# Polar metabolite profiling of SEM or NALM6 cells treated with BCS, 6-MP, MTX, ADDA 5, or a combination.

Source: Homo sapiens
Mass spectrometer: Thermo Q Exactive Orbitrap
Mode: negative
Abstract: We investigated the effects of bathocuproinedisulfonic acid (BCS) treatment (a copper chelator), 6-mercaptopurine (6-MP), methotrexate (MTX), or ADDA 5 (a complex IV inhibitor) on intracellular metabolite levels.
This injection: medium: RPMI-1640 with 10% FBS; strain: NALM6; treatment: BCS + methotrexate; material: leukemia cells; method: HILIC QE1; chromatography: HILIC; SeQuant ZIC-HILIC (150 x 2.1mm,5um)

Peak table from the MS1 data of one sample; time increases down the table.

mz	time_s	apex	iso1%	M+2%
339.058	472	7.7e5	-	-
233.067	472	7.5e5	-	-
320.965	472	7.4e5	-	-
429.049	472	7.4e5	-	-
275.041	472	7.3e5	-	-
319.048	472	7.2e5	-	-
355.052	472	7.0e5	-	-
274.057	472	7.0e5	-	-
316.036	472	6.9e5	-	-
343.077	472	6.6e5	-	-
409.045	472	6.1e5	-	-
226.013	472	5.9e5	-	-
231.051	472	5.7e5	-	-
335.953	472	5.7e5	-	-
449.075	472	5.6e5	-	-
505.003	472	5.4e5	-	-
247.094	472	5.3e5	-	-
229.036	472	5.0e5	-	-
287.042	472	5.0e5	-	-
291.975	472	4.9e5	-	-
384.961	472	4.9e5	-	-
251.078	472	4.9e5	-	-
274.973	472	4.6e5	-	-
293.176	472	4.6e5	-	-
283.265	472	4.6e5	-	-
259.046	472	4.5e5	-	-
363.057	472	4.4e5	-	-
390.049	472	4.3e5	-	-
390.037	472	4.3e5	-	-
377.074	472	4.3e5	-	-
351.495	472	4.2e5	67	-
245.972	472	4.2e5	-	-
101.025	473	7.0e6	-	-
89.025	473	2.4e6	-	-
80.965	473	1.1e6	-	-
245.031	475	4.8e6	-	-
331.073	475	4.1e6	-	-
382.966	475	3.7e6	25	-
126.003	475	3.1e6	-	-
385.063	475	2.7e6	-	-
